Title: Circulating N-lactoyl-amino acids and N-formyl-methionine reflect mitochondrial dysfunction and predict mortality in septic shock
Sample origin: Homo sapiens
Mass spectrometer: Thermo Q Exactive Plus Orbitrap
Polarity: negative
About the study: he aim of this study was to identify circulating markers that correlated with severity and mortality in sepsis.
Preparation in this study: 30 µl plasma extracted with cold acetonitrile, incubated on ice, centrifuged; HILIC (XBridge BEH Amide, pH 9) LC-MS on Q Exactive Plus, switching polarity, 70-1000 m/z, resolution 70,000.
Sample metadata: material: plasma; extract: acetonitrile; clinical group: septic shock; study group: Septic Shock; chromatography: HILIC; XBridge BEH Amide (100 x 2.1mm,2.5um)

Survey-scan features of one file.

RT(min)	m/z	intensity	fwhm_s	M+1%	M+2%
1.63	232.058	2.8e6	7	9	-
1.63	182.046	2.6e6	6	10	-
1.63	211.134	2.3e6	6	13	-
1.63	121.029	1.9e6	7	10	-
1.63	445.296	1.7e6	8	28	-
1.63	330.167	1.4e6	5	-	-
1.63	548.182	1.3e6	5	29	-
1.63	494.258	1.1e6	5	-	-
1.63	449.328	1.1e6	7	-	-
1.65	129.056	7.4e7	6	6	1
1.65	498.290	1.9e7	7	29	4
1.65	316.115	1.2e7	5	12	-
1.65	101.061	3.6e6	15	-	-
1.67	141.092	2.2e6	14	11	-
1.69	249.048	5.0e6	7	7	-
1.69	580.362	4.1e6	6	34	-
1.69	582.378	2.1e6	6	29	-
1.69	556.331	1.6e6	6	35	-
1.71	516.157	2.3e8	6	27	3
1.71	233.039	3.7e7	6	11	4
1.71	330.092	3.5e7	6	17	4
1.71	579.152	1.5e7	6	29	5
1.71	472.166	1.2e7	6	25	3
1.71	233.013	6.3e6	9	9	4
1.71	375.113	5.8e6	6	16	-
1.71	554.346	5.4e6	6	27	6
1.71	254.623	3.3e6	5	28	-
1.71	578.346	2.8e6	5	30	-
1.71	703.216	1.3e6	5	35	-
1.73	328.162	5.1e6	6	35	-
1.73	374.082	1.7e6	32	15	-
1.73	255.631	1.2e6	5	35	-
1.79	416.157	2.0e7	9	19	3
1.79	87.009	3.0e6	5	5	-
1.80	288.620	2.0e6	8	33	-
1.80	707.328	1.7e6	9	46	12
1.80	179.057	1.6e6	13	8	-
1.82	134.007	1.2e6	16	9	-
1.82	263.023	1.1e6	13	11	-
1.84	87.009	3.3e6	8	5	-
1.86	870.324	1.1e6	34	-	-
1.86	468.188	1.1e6	9	25	-
1.86	142.062	1.1e6	13	-	-
1.90	115.040	7.0e6	17	-	-
1.96	599.099	2.4e7	21	26	9
1.96	653.214	8.1e6	15	31	8
1.98	299.046	9.8e7	24	11	1
1.98	255.056	2.8e7	24	10	4
1.98	159.103	5.0e6	29	-	-
1.98	138.056	3.7e6	23	-	-
1.98	207.089	2.0e6	24	12	-
1.98	151.040	1.8e6	26	-	-
1.98	141.017	1.6e6	12	-	-
2.00	115.076	1.3e6	14	8	-
2.04	165.056	2.2e6	24	-	-
2.06	78.919	3.5e6	3	-	-
2.15	378.972	6.8e6	14	11	92
2.15	301.041	4.6e6	24	-	-
2.17	80.917	7.3e6	14	-	-
2.17	78.919	6.2e6	16	-	-
2.17	816.209	2.4e6	24	46	-
2.17	596.082	1.5e6	12	29	102
2.19	433.087	1.7e7	17	19	95
2.19	131.071	1.3e6	3	-	-
2.21	121.029	1.2e6	15	-	-
2.31	353.161	6.6e7	40	19	3
2.31	177.128	1.5e6	38	11	-
2.31	107.050	1.3e6	20	-	-
2.31	254.623	1.3e6	15	29	-
2.35	707.329	4.4e6	7	43	10
2.37	416.156	1.3e6	12	25	5
2.39	141.017	2.6e6	9	-	-
2.41	129.019	1.7e6	14	6	-
2.43	131.071	7.1e6	19	7	-
2.43	101.061	1.4e6	13	-	-
2.45	141.017	2.7e6	26	-	-
2.47	85.005	1.3e6	19	-	-
2.52	511.302	1.3e6	19	24	5
2.54	328.162	2.1e6	26	-	-
2.54	141.019	1.8e6	12	10	-
2.58	87.009	1.7e7	4	-	-
2.58	73.030	1.2e7	5	-	-
2.58	657.331	1.1e6	9	34	10
2.60	448.307	7.7e7	40	29	5
2.60	514.284	7.0e6	20	27	3
2.62	245.093	1.6e8	29	14	1
2.62	133.051	9.8e6	10	6	-
2.62	288.620	4.1e6	10	27	-
2.62	444.276	1.5e6	31	-	-
2.62	169.027	1.4e6	9	6	36
2.62	149.028	1.3e6	16	7	-
2.62	246.091	1.3e6	29	-	-
2.62	379.151	1.1e6	9	18	-
2.64	491.194	2.0e7	15	29	5
2.64	115.040	9.3e6	12	6	-
2.64	694.407	7.0e6	26	43	12
2.64	193.072	4.9e6	12	8	-
2.64	71.014	4.3e6	12	4	2
2.64	203.083	1.3e6	28	14	-
2.66	97.030	5.5e6	12	6	-
2.66	897.621	1.6e6	37	62	24
2.68	87.009	4.8e7	9	-	-
2.68	245.083	1.1e6	30	-	-
2.68	85.005	1.1e6	16	-	-
2.70	99.009	1.7e6	6	-	-
2.72	90.019	1.2e7	12	-	-
2.76	87.009	4.7e7	13	4	1
2.78	73.030	3.0e6	8	-	-
2.84	131.071	2.5e6	8	-	-
2.84	118.059	2.3e6	26	3	-
2.84	99.009	1.7e6	14	5	-
2.85	101.061	1.1e6	7	-	-
2.89	117.056	4.1e7	26	-	-
2.89	90.019	1.2e7	18	-	-
2.89	88.012	1.5e6	9	-	-
2.95	141.017	2.5e6	9	-	-
2.97	99.009	1.7e6	9	-	-
2.97	88.012	1.1e6	12	-	-
2.99	246.044	1.4e7	15	10	4
3.09	131.071	2.7e6	16	7	-
3.11	141.017	3.2e6	13	5	1
3.17	94.925	3.2e6	4	-	-
3.19	484.284	7.0e6	8	29	30
3.21	279.039	2.8e7	8	10	32
3.21	135.031	1.7e7	8	5	1
3.21	191.020	7.6e6	22	7	2
3.21	281.070	3.1e6	9	14	33
3.21	243.062	2.7e6	8	10	-
3.21	167.035	2.4e6	11	11	-
3.21	171.008	2.2e6	7	6	36
3.21	121.029	1.4e6	19	9	-
3.23	129.019	6.3e6	13	5	-
3.23	92.928	6.2e6	15	-	-
3.23	188.035	2.6e6	9	10	-
3.23	134.895	2.5e6	19	-	-
3.23	127.026	2.5e6	12	4	-
3.25	178.051	5.9e6	9	10	-
3.25	177.023	3.7e6	12	7	5
3.25	176.039	1.7e6	14	7	5
3.27	112.052	2.1e7	11	5	-
3.27	261.088	2.6e6	14	16	-
3.27	249.088	2.3e6	14	14	-
3.27	299.046	2.1e6	12	9	5
3.27	414.096	1.9e6	15	20	29
3.27	353.161	1.5e6	13	18	-
3.28	181.051	5.1e7	13	10	1
3.28	148.028	8.8e6	9	4	34
3.30	199.038	4.3e6	8	6	34
3.30	528.264	3.0e6	9	31	4
3.32	164.058	2.8e6	9	7	-
3.34	263.628	2.1e6	13	31	-
3.38	281.055	8.4e6	10	10	32
3.44	185.022	5.9e6	11	6	33
3.46	157.037	1.4e6	10	5	-
3.61	135.066	3.3e6	10	5	-
3.61	171.043	3.2e6	10	5	32
3.65	166.087	1.5e6	6	9	-
3.67	263.628	1.1e7	5	29	-
3.67	528.264	6.4e6	5	30	4
3.67	241.120	2.8e6	6	12	-
3.71	151.026	2.0e6	13	6	-
3.71	263.104	1.9e6	6	15	-
3.73	106.059	3.7e6	4	-	-
3.75	103.040	1.6e7	8	5	1
3.75	112.986	2.6e6	13	3	-
3.75	222.077	1.3e6	6	14	-
3.77	124.991	1.1e7	5	2	5
3.77	218.092	2.6e6	5	9	-
3.77	247.099	1.8e6	5	11	-
3.77	92.035	1.7e6	19	-	-
3.77	250.118	1.6e6	5	12	-
3.77	87.009	1.4e6	23	-	-
3.77	300.040	1.4e6	7	9	-
3.77	215.073	1.3e6	5	-	-
3.77	75.009	1.3e6	20	-	-
3.77	85.005	1.2e6	74	-	-
3.77	221.111	1.1e6	5	-	-
3.77	255.160	1.1e6	6	17	-
3.79	464.302	1.6e8	6	29	5
3.79	89.025	2.5e6	24	-	-
3.79	194.046	1.1e6	6	11	-
3.81	500.279	1.3e7	7	30	31
3.81	239.040	3.7e6	6	4	-
3.81	253.145	2.9e6	6	15	-
3.81	113.024	1.2e6	8	-	-
3.81	131.035	1.1e6	7	-	-
3.83	225.024	4.1e6	6	-	-
3.83	216.981	1.5e6	6	-	-
3.83	312.073	1.1e6	5	-	-
3.83	462.287	1.1e6	8	27	-
3.85	92.928	7.7e6	8	-	-
3.85	623.344	2.2e6	7	41	-
3.85	208.935	1.5e6	8	-	-
3.89	134.895	7.5e6	11	-	-
3.89	94.925	5.5e6	16	-	-
3.89	627.375	3.0e6	5	37	10
3.89	136.892	2.4e6	11	-	-
3.89	191.083	1.6e6	6	9	-
3.91	201.054	1.2e6	11	6	-
3.91	117.056	1.2e6	6	-	-
3.95	261.088	4.7e6	6	14	-
3.97	129.019	2.2e6	7	5	-
3.99	184.048	3.4e6	6	5	-
3.99	160.062	2.3e6	5	-	-
4.03	141.017	3.9e6	17	5	-
4.03	300.040	1.4e6	6	-	-
4.05	203.083	7.3e6	6	12	-
4.05	111.020	1.3e6	6	-	-
4.05	87.045	1.2e6	7	-	-
4.05	131.035	1.1e6	6	-	-
4.07	133.051	6.4e6	6	5	-
4.07	231.068	1.3e6	5	-	-
4.07	155.010	1.2e6	6	-	-
4.09	215.033	8.5e6	8	6	29
4.09	199.038	5.7e6	8	8	28
4.09	277.074	2.0e6	6	-	-
4.11	89.025	1.5e9	7	4	1
4.11	164.072	2.2e7	8	9	-
4.11	223.082	2.3e6	8	11	-
4.13	221.012	6.7e6	11	4	-
4.13	719.888	3.9e6	8	20	68
4.15	92.035	2.2e8	6	-	-
4.15	187.042	6.5e7	9	7	1
4.15	186.046	1.6e7	9	9	27
4.15	190.052	1.5e7	9	4	1
4.15	89.022	1.0e7	6	4	-
4.15	87.009	5.0e6	8	-	-
4.15	179.056	4.8e6	7	9	-
4.15	189.056	3.7e6	9	-	-
4.15	293.034	2.1e6	8	-	-
4.15	71.014	1.8e6	8	-	-
4.15	94.039	1.4e6	8	-	-
4.15	224.022	1.3e6	12	-	-
4.15	182.066	1.1e6	7	-	-
4.17	89.027	3.8e7	5	-	-
4.17	89.028	1.4e7	5	-	-
4.17	89.052	9.6e6	5	3	-
4.17	88.997	8.3e6	7	3	-
4.17	89.028	6.6e6	5	-	-
4.17	201.038	3.2e6	8	12	-
4.19	92.035	2.1e8	9	-	-
4.19	105.047	1.1e7	6	-	-
4.19	103.040	1.0e7	11	4	-
4.19	197.808	2.1e6	8	-	-
4.19	195.811	1.5e6	8	-	-
4.19	199.805	1.1e6	8	-	-
4.21	89.025	1.5e9	7	0	-
4.21	171.027	1.1e6	13	-	-
4.23	141.017	2.4e6	6	-	-
4.25	130.087	1.8e7	7	6	-
4.25	133.051	7.2e6	4	8	1
4.25	189.040	6.7e6	6	9	-
4.25	105.047	2.7e6	4	-	-
4.27	126.905	7.9e6	4	-	-
4.27	86.208	2.6e6	3	-	-
4.27	90.205	1.2e6	5	-	-
4.29	865.878	4.0e6	8	23	6
4.29	186.052	1.4e6	6	7	-
4.31	775.849	8.3e7	7	19	3
4.31	811.825	4.9e7	7	19	33
4.31	835.868	1.8e7	7	20	-
4.31	130.051	8.8e6	5	5	-
4.31	90.206	2.6e6	5	-	-
4.31	88.041	2.2e6	5	-	-
4.31	135.068	1.8e6	5	-	-
4.31	197.808	1.7e6	5	-	-
4.31	837.843	1.6e6	8	62	15
4.31	195.811	1.5e6	5	-	-
4.33	243.062	4.4e6	7	11	1
4.33	271.155	1.7e6	6	17	-
4.35	119.035	7.0e6	8	5	1
4.35	362.084	2.0e6	5	12	-
4.37	218.103	1.4e7	6	9	1
4.37	490.177	5.5e6	8	24	3
4.37	183.016	3.5e6	8	6	-
4.37	254.080	1.8e6	6	11	32
4.39	146.046	1.5e6	6	-	-
4.45	141.017	4.7e6	13	-	-
4.47	346.089	1.5e7	7	13	2
4.47	151.061	2.1e6	4	-	-
4.47	134.895	2.0e6	16	-	-
4.51	141.017	5.0e6	10	-	-
4.53	137.036	1.2e7	6	6	-
4.53	151.061	1.0e7	6	6	1
4.53	187.038	4.6e6	7	5	32
4.53	256.059	2.7e6	7	8	32
4.53	249.079	1.7e6	7	8	-
4.53	144.067	1.4e6	5	7	-
4.53	133.051	1.3e6	7	-	-
4.53	311.116	1.2e6	6	10	-
4.55	116.035	2.5e6	6	4	-
4.55	130.051	1.1e6	6	5	-
4.57	148.044	7.3e6	8	4	4
4.57	258.075	3.4e6	6	9	31
4.59	89.025	3.5e7	22	-	-
4.59	75.009	4.7e6	6	2	-
4.61	147.030	1.1e7	5	6	1
4.61	307.084	3.4e6	5	10	-
4.61	144.030	2.9e6	9	5	-
4.61	126.020	1.8e6	11	5	-
4.63	129.019	1.2e7	7	6	1
4.63	119.035	1.0e7	8	4	1
4.65	534.166	2.9e6	13	25	4
4.65	85.030	1.1e6	8	4	-
4.67	176.093	8.4e6	7	7	1
4.67	196.058	2.3e6	11	16	-
4.67	266.580	1.4e6	11	28	-
4.68	154.062	1.1e6	8	7	-
4.72	335.079	1.8e6	7	13	-
4.74	367.105	7.1e6	9	13	3
4.74	366.109	1.9e6	11	-	-
4.74	256.059	1.2e6	13	9	38
4.78	182.032	6.2e7	9	6	1
4.78	180.067	1.7e7	7	10	-
4.78	139.026	7.9e6	9	4	1
4.78	165.005	6.0e6	9	6	1
4.78	96.021	1.6e6	11	3	-
4.78	387.053	1.5e6	8	9	-
4.78	183.029	1.2e6	9	5	-
4.86	215.033	2.3e7	12	6	33
4.86	197.808	2.8e6	7	-	-
4.86	195.811	2.1e6	7	-	-
4.86	811.824	1.9e6	5	19	34
4.86	277.074	1.3e6	5	-	-
4.86	346.089	1.1e6	6	-	-
4.88	116.072	1.8e7	7	6	-
4.88	199.969	4.4e6	8	3	9
4.90	128.035	4.5e7	6	5	1
4.90	124.007	2.0e7	14	2	4
4.90	146.046	7.4e6	7	6	-
4.90	271.004	1.7e6	6	5	9
4.92	308.099	3.2e6	13	12	2
4.94	185.057	1.5e6	6	-	-
4.96	331.072	5.2e6	5	11	5
4.98	105.019	5.2e6	4	6	-
5.00	245.043	1.7e6	7	11	32
5.00	87.009	1.5e6	14	-	-
5.02	105.038	1.7e6	3	-	-
5.02	128.072	1.5e6	7	-	-
5.04	114.056	7.1e7	7	5	-
5.04	105.019	1.1e7	7	3	-
5.04	71.014	9.2e6	3	-	-
5.04	141.017	8.6e6	36	5	2
5.04	196.059	2.6e6	6	6	-
5.04	85.030	2.2e6	3	-	-
5.04	175.025	1.9e6	19	7	-
5.04	180.034	1.6e6	7	-	-
5.04	242.052	1.3e6	17	-	-
5.04	369.121	1.1e6	10	10	-
5.04	314.119	1.1e6	9	-	-
5.06	294.120	1.7e7	5	11	2
5.06	74.024	1.0e7	5	-	-
5.06	280.086	9.7e6	6	12	5
5.06	300.140	8.2e6	5	6	-
5.06	95.014	2.6e6	5	-	-
5.06	89.043	2.6e6	5	-	-
5.06	296.135	2.1e6	5	15	-
5.06	243.124	2.1e6	6	12	-
5.06	187.072	1.5e6	5	-	-
5.06	287.052	1.2e6	6	-	-
5.08	181.072	8.8e7	8	6	1
5.08	217.048	2.8e7	7	6	34
5.08	92.035	2.8e7	5	-	-
5.08	241.093	1.5e6	6	10	-
5.08	163.061	1.2e6	13	-	-
5.10	215.033	1.8e8	14	7	33
5.10	221.053	9.0e7	13	-	-
5.10	223.050	2.9e7	13	-	-
5.10	401.697	7.7e6	6	37	-
5.10	87.009	6.8e6	6	-	-
5.10	220.050	6.5e6	12	-	-
5.10	311.666	6.0e6	7	32	-
5.10	404.708	3.2e6	6	38	-
5.10	491.729	2.5e6	6	48	-
5.10	269.088	2.2e6	13	-	-
5.10	494.739	2.1e6	7	40	-
5.10	222.047	1.8e6	14	-	-
5.10	275.108	1.2e6	13	-	-
5.10	624.339	1.1e6	6	41	-
5.12	247.051	1.3e7	6	8	5
5.12	299.098	6.0e6	6	11	-
5.12	305.119	3.0e6	6	-	-
5.12	177.040	2.4e6	17	8	14
5.12	775.847	1.3e6	14	20	-
5.12	133.051	1.2e6	6	-	-
5.14	119.035	4.2e7	10	5	1
5.14	101.025	3.1e7	8	-	-
5.14	132.030	6.9e6	7	5	-
5.14	136.052	4.1e6	10	-	-
5.14	196.073	4.0e6	6	-	-
5.14	179.094	1.1e6	7	-	-
5.14	114.020	1.1e6	8	-	-
5.15	89.025	7.8e7	10	3	2
5.15	71.014	3.3e7	5	3	2
5.15	74.024	2.0e7	9	-	-
5.15	197.082	8.1e6	6	11	10
5.15	311.110	4.3e6	6	10	8
5.15	136.033	3.2e6	5	-	-
5.15	131.046	3.1e6	5	-	-
5.15	155.046	2.4e6	10	7	-
